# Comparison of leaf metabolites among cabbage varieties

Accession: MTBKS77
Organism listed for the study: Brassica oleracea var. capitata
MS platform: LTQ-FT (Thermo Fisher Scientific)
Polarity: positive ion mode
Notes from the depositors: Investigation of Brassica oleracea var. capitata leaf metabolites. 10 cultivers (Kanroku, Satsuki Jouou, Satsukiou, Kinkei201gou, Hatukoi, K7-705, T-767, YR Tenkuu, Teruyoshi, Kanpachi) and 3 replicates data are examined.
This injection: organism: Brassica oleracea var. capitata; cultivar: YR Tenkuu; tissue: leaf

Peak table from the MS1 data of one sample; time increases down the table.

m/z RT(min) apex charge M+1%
811.441 47.14 6.7e3 - -
309.997 47.20 3.0e4 - -
1118.762 47.20 7.4e3 - -
308.000 47.23 3.2e4 - -
327.271 47.23 2.4e4 - -
556.173 47.23 2.1e4 - -
551.853 47.26 2.0e4 - -
1118.791 47.29 7.2e3 - -
1084.690 47.29 6.4e3 - -
1041.484 47.39 1.0e4 - -
740.521 47.39 7.4e3 - -
1125.757 47.42 6.6e3 - -
540.622 47.45 7.8e3 - -
327.271 47.48 2.6e4 - -
495.114 47.48 2.4e4 - -
376.020 47.48 1.1e4 - -
519.138 47.48 1.0e4 - -
555.181 47.48 8.0e3 - -
266.232 47.51 2.2e4 - -
1104.706 47.51 1.4e4 - -
235.165 47.51 1.4e4 - -
780.533 47.51 1.1e4 - -
710.475 47.51 1.0e4 - -
561.818 47.54 1.5e4 - -
309.997 47.57 2.8e4 - -
554.154 47.57 5.3e3 - -
1102.771 47.60 6.9e3 - -
381.026 47.60 6.0e3 - -
1139.579 47.63 1.2e4 - -
1124.539 47.63 8.7e3 - -
308.000 47.66 3.2e4 - -
633.375 47.66 1.1e4 - -
811.440 47.66 9.1e3 - -
235.165 47.69 1.9e4 - -
524.371 47.69 1.7e4 - -
1125.617 47.69 1.2e4 - -
327.271 47.72 3.4e4 - -
776.232 47.72 1.1e4 - -
810.955 47.72 9.9e3 - -
555.175 47.75 2.8e4 - -
726.344 47.75 2.7e4 1 47
981.974 47.75 1.3e4 - -
727.395 47.75 8.0e3 - -
1139.724 47.75 7.4e3 - -
235.201 47.75 6.2e3 - -
1101.633 47.78 1.3e4 - -
694.495 47.78 1.1e4 - -
1119.768 47.78 8.0e3 - -
634.452 47.81 1.5e4 - -
681.484 47.81 1.0e4 - -
1041.485 47.81 6.2e3 - -
469.353 47.83 2.7e4 - -
345.282 47.83 1.8e4 - -
1140.699 47.83 1.1e4 - -
1140.573 47.83 1.1e4 - -
235.186 47.83 9.3e3 - -
381.041 47.83 5.4e3 - -
308.000 47.86 3.7e4 - -
714.507 47.86 2.7e4 - -
630.191 47.86 1.6e4 - -
810.454 47.86 9.7e3 - -
1124.721 47.89 3.5e4 - -
1121.639 47.89 7.9e3 - -
376.051 47.89 7.7e3 - -
382.037 47.89 5.2e3 - -
376.022 47.92 1.7e4 - -
379.046 47.92 1.5e4 - -
981.471 47.92 1.4e4 - -
1140.585 47.92 8.7e3 - -
310.310 47.95 1.5e4 - -
715.510 47.95 1.1e4 - -
694.453 47.95 9.0e3 - -
631.397 47.95 8.2e3 - -
266.232 47.98 2.1e4 - -
609.315 47.98 9.3e3 - -
1139.570 48.01 1.1e4 - -
378.052 48.01 5.0e3 - -
377.953 48.01 5.0e3 - -
818.413 48.04 1.7e4 2 77
694.496 48.04 1.3e4 - -
663.454 48.07 3.7e4 - -
612.288 48.07 8.7e3 - -
223.508 48.07 7.2e3 - -
309.997 48.10 2.7e4 - -
266.232 48.10 1.9e4 - -
1125.763 48.10 8.8e3 - -
327.271 48.13 3.2e4 - -
493.117 48.13 2.3e4 - -
376.021 48.13 1.5e4 - -
663.422 48.13 7.2e3 - -
640.287 48.17 9.7e3 - -
469.353 48.20 2.6e4 - -
480.156 48.20 6.8e3 - -
380.027 48.26 2.9e4 - -
760.594 48.26 2.0e4 - -
223.507 48.26 1.2e4 - -
1139.696 48.26 1.1e4 - -
1123.794 48.26 9.6e3 1 70
1118.763 48.26 9.6e3 - -
310.003 48.26 5.0e3 - -
810.939 48.29 1.2e4 - -
307.997 48.29 6.9e3 - -
380.038 48.32 2.7e4 - -
376.021 48.32 2.2e4 - -
726.300 48.32 1.3e4 - -
391.284 48.32 9.6e3 - -
739.454 48.32 7.4e3 - -
810.842 48.32 6.6e3 - -
629.193 48.35 2.2e4 - -
249.206 48.35 1.3e4 - -
1102.616 48.35 8.7e3 - -
309.997 48.38 3.0e4 - -
664.456 48.38 1.7e4 - -
1168.697 48.38 1.7e4 2 84
715.455 48.38 7.6e3 - -
899.634 48.38 7.5e3 - -
382.029 48.42 3.2e4 - -
1123.534 48.42 1.7e4 - -
345.282 48.42 1.6e4 - -
1121.730 48.42 1.4e4 - -
717.601 48.42 1.1e4 - -
235.186 48.42 1.1e4 - -
716.509 48.45 1.2e4 - -
1124.721 48.48 3.4e4 - -
379.045 48.48 1.2e4 - -
1041.487 48.48 1.0e4 - -
327.271 48.51 3.2e4 - -
382.029 48.51 2.9e4 - -
716.597 48.51 2.6e4 - -
266.232 48.51 2.3e4 - -
1107.672 48.51 1.1e4 - -
378.018 48.51 1.1e4 - -
609.269 48.54 3.3e4 - -
223.504 48.54 1.3e4 - -
727.395 48.54 1.1e4 - -
1060.682 48.54 1.1e4 - -
540.927 48.54 8.4e3 - -
382.036 48.54 8.1e3 - -
1168.197 48.57 1.6e4 - -
716.228 48.57 7.9e3 - -
1326.847 48.60 1.3e4 - -
237.187 48.60 8.9e3 - -
1324.841 48.63 3.2e4 - -
738.549 48.63 3.0e4 1 43
235.165 48.63 2.4e4 - -
463.131 48.63 1.4e4 - -
540.959 48.63 8.0e3 - -
309.997 48.66 3.0e4 - -
1432.127 48.66 2.9e4 1 94
628.171 48.66 7.5e3 - -
1040.482 48.69 2.0e4 - -
1325.844 48.75 2.5e4 - -
694.496 48.75 1.4e4 - -
1125.761 48.75 7.8e3 - -
381.035 48.78 3.7e4 - -
726.344 48.78 3.2e4 1 44
818.413 48.78 1.8e4 - -
1273.734 48.78 1.5e4 - -
1168.698 48.78 1.4e4 - -
540.622 48.78 5.0e3 - -
1118.763 48.81 9.1e3 - -
1124.791 48.81 7.5e3 - -
1124.721 48.84 3.7e4 1 41
681.483 48.84 1.3e4 - -
1271.728 48.90 3.5e4 - -
898.631 48.90 2.8e4 - -
811.402 48.90 1.9e4 - -
519.138 48.90 7.9e3 - -
327.264 48.90 5.0e3 - -
1101.633 48.93 1.2e4 - -
551.853 48.97 1.5e4 - -
378.018 48.97 1.4e4 - -
1139.575 48.97 1.4e4 - -
480.156 48.97 9.3e3 - -
897.627 49.00 3.9e4 - -
382.029 49.00 3.3e4 - -
1142.661 49.00 2.0e4 - -
810.955 49.00 7.0e3 - -
540.928 49.00 6.4e3 - -
309.998 49.03 2.7e4 - -
266.232 49.06 1.8e4 - -
463.131 49.06 1.6e4 - -
1124.537 49.06 1.1e4 - -
327.271 49.09 3.6e4 - -
223.502 49.09 1.1e4 - -
726.298 49.12 1.0e4 - -
309.004 49.12 6.7e3 - -
235.165 49.15 3.1e4 - -
1014.501 49.15 1.0e4 - -
695.464 49.15 9.9e3 - -
898.577 49.21 6.2e3 - -
382.029 49.24 3.1e4 - -
1140.732 49.24 9.1e3 - -
309.997 49.27 3.0e4 - -
327.271 49.27 2.3e4 - -
960.662 49.27 1.9e4 - -
377.047 49.27 1.6e4 - -
1140.575 49.27 1.2e4 - -
382.036 49.27 8.2e3 - -
680.480 49.30 3.0e4 - -
981.474 49.30 1.2e4 - -
1107.674 49.33 9.1e3 - -
732.481 49.36 1.5e4 - -
810.939 49.36 1.1e4 - -
308.000 49.39 3.4e4 - -
378.048 49.39 9.7e3 - -
1142.660 49.42 1.8e4 - -
379.045 49.42 1.3e4 - -
666.604 49.45 9.9e3 - -
327.271 49.48 2.7e4 - -
782.569 49.48 9.7e3 - -
425.214 49.51 3.6e4 - -
420.259 49.51 2.3e4 - -
727.348 49.51 1.3e4 - -
610.306 49.51 9.6e3 - -
612.290 49.51 9.3e3 - -
308.000 49.54 3.7e4 - -
780.533 49.54 2.6e4 1 57
376.021 49.54 1.9e4 - -
1102.634 49.54 6.7e3 - -
1272.732 49.57 2.6e4 - -
1104.707 49.57 8.8e3 - -
382.029 49.60 3.4e4 - -
631.397 49.60 1.7e4 - -
378.018 49.60 1.7e4 - -
1039.489 49.60 1.7e4 - -
1119.651 49.60 1.2e4 - -
1118.763 49.63 9.8e3 - -
308.000 49.66 3.4e4 - -
309.997 49.66 2.8e4 - -
1101.614 49.66 1.4e4 1 64
818.914 49.66 1.2e4 - -
223.501 49.66 1.0e4 - -
541.281 49.69 2.4e4 - -
519.138 49.69 8.5e3 - -
235.160 49.69 7.1e3 - -
1065.638 49.72 3.1e4 - -
1038.485 49.72 2.5e4 - -
777.232 49.78 1.0e4 - -
497.111 49.78 9.7e3 - -
235.165 49.81 2.4e4 - -
381.037 49.84 3.9e4 - -
1219.780 49.84 2.1e4 - -
377.032 49.84 2.0e4 - -
609.270 49.84 2.0e4 - -
727.348 49.84 1.6e4 - -
1060.682 49.84 1.2e4 - -
810.842 49.84 9.0e3 - -
748.508 49.87 3.8e4 - -
765.519 49.87 2.5e4 - -
765.496 49.87 2.0e4 - -
864.584 49.87 1.6e4 - -
585.429 49.87 1.2e4 - -
336.326 49.87 1.2e4 - -
1122.646 49.87 1.2e4 - -
765.569 49.87 7.9e3 - -
626.478 49.90 1.5e4 - -
765.553 49.90 1.3e4 - -
1041.487 49.90 1.3e4 - -
1066.642 49.93 2.4e4 - -
376.021 49.93 2.0e4 - -
1118.650 49.93 1.8e4 1 85
785.460 49.93 1.5e4 - -
608.268 49.93 1.2e4 - -
223.499 49.93 9.0e3 - -
585.472 49.96 8.5e3 - -
1127.690 49.96 7.9e3 - -
899.634 49.96 7.8e3 - -
657.266 49.96 5.5e3 - -
1183.666 49.99 2.2e4 2 145
377.047 49.99 1.3e4 - -
1185.169 49.99 1.3e4 - -
749.511 49.99 1.2e4 - -
266.232 49.99 1.1e4 - -
1139.733 49.99 7.9e3 - -
1105.607 49.99 7.3e3 - -
1083.688 50.02 4.0e4 - -
764.492 50.02 3.7e4 - -
764.515 50.02 3.5e4 - -
556.442 50.02 2.0e4 - -
778.548 50.02 8.8e3 - -
379.044 50.05 1.4e4 - -
769.471 50.05 1.2e4 1 56
1085.694 50.05 1.1e4 - -
782.572 50.05 1.1e4 - -
769.447 50.05 9.0e3 - -
235.165 50.08 2.7e4 - -
541.282 50.08 1.8e4 - -
551.853 50.08 1.2e4 - -
1102.615 50.08 1.0e4 - -
786.464 50.08 9.5e3 - -
726.407 50.08 9.2e3 - -
1122.678 50.08 5.5e3 - -
382.037 50.12 6.3e3 - -
540.621 50.12 6.3e3 - -
1125.604 50.15 1.8e4 - -
1043.656 50.18 1.5e4 - -
1200.766 50.18 8.4e3 - -
309.998 50.21 3.4e4 - -
1101.768 50.21 1.1e4 - -
611.168 50.21 9.2e3 - -
811.442 50.21 6.4e3 - -
235.165 50.24 3.0e4 - -
512.416 50.24 2.6e4 - -
658.510 50.24 1.1e4 - -
1140.701 50.27 9.1e3 - -
1101.633 50.30 1.3e4 - -
628.172 50.30 7.5e3 - -
810.955 50.30 7.1e3 - -
1140.731 50.30 5.6e3 - -
308.000 50.33 3.6e4 - -
780.515 50.33 1.4e4 - -
495.114 50.36 3.3e4 - -
379.046 50.36 1.2e4 - -
223.494 50.36 6.7e3 - -
733.504 50.40 1.4e4 - -
608.268 50.40 1.2e4 - -
470.356 50.40 1.1e4 - -
612.290 50.40 8.2e3 - -
468.389 50.43 2.8e4 - -
1218.776 50.43 2.4e4 - -
610.296 50.43 1.4e4 - -
851.253 50.43 1.3e4 - -
1368.381 50.43 1.2e4 - -
1200.764 50.43 1.1e4 - -
376.051 50.43 1.1e4 - -
307.993 50.43 6.9e3 - -
345.282 50.46 1.1e4 - -
732.612 50.46 1.0e4 - -
1127.692 50.46 9.7e3 - -
308.000 50.49 3.7e4 - -
366.272 50.49 3.5e4 - -
754.544 50.52 3.0e4 1 42
770.519 50.52 1.5e4 - -
1123.795 50.52 1.5e4 - -
1340.837 50.55 3.9e4 1 81
1176.195 50.55 2.4e4 1 113
1177.695 50.55 1.2e4 - -
1273.735 50.55 1.2e4 - -
1466.128 50.58 2.4e4 - -
570.509 50.58 1.4e4 - -
1369.386 50.58 1.2e4 - -
424.363 50.61 1.5e4 - -
1118.793 50.61 1.1e4 - -
1061.685 50.61 9.9e3 - -
611.169 50.61 8.4e3 - -
1176.697 50.64 3.8e4 - -
311.994 50.64 1.2e4 - -
381.045 50.64 5.6e3 - -
378.052 50.64 5.6e3 - -
1120.653 50.67 6.4e3 - -
308.000 50.71 3.3e4 - -
727.347 50.71 1.2e4 - -
1083.658 50.71 8.1e3 - -
726.409 50.71 7.5e3 - -
307.993 50.71 6.8e3 - -
376.021 50.74 2.0e4 - -
732.488 50.74 1.4e4 - -
663.454 50.74 1.2e4 - -
1126.619 50.74 7.4e3 - -
1495.824 50.77 2.0e4 - -
736.491 50.77 1.8e4 - -
382.029 50.83 3.7e4 - -
1107.674 50.86 1.6e4 - -
737.495 50.86 1.4e4 - -
608.268 50.86 1.4e4 - -
376.022 50.86 1.4e4 - -
622.504 50.89 1.8e4 - -
1125.726 50.89 1.6e4 - -
537.149 50.89 1.2e4 - -
1118.765 50.89 1.1e4 - -
758.570 50.95 1.8e4 - -
378.018 50.95 1.8e4 - -
1060.682 50.95 1.5e4 - -
236.177 50.95 9.8e3 - -
309.997 50.98 3.2e4 - -
1084.691 50.98 2.7e4 - -
930.616 50.98 1.6e4 - -
376.057 50.98 9.5e3 - -
1139.733 50.98 8.4e3 1 88
430.371 51.01 2.5e4 - -
768.547 51.01 1.8e4 1 39
379.047 51.01 1.6e4 - -
924.272 51.01 1.3e4 - -
1123.507 51.01 1.2e4 - -
223.491 51.01 9.9e3 - -
781.517 51.01 6.0e3 - -
738.480 51.04 1.7e4 - -
768.582 51.04 7.8e3 - -
773.518 51.07 2.5e4 1 56
1359.813 51.07 1.7e4 - -
768.526 51.07 1.6e4 - -
235.165 51.07 1.5e4 - -
1101.634 51.07 1.3e4 - -
1139.582 51.07 1.2e4 - -
376.051 51.07 1.2e4 - -
789.492 51.07 1.1e4 - -
733.583 51.07 1.0e4 - -
1100.714 51.11 3.6e4 - -
589.483 51.11 2.7e4 - -
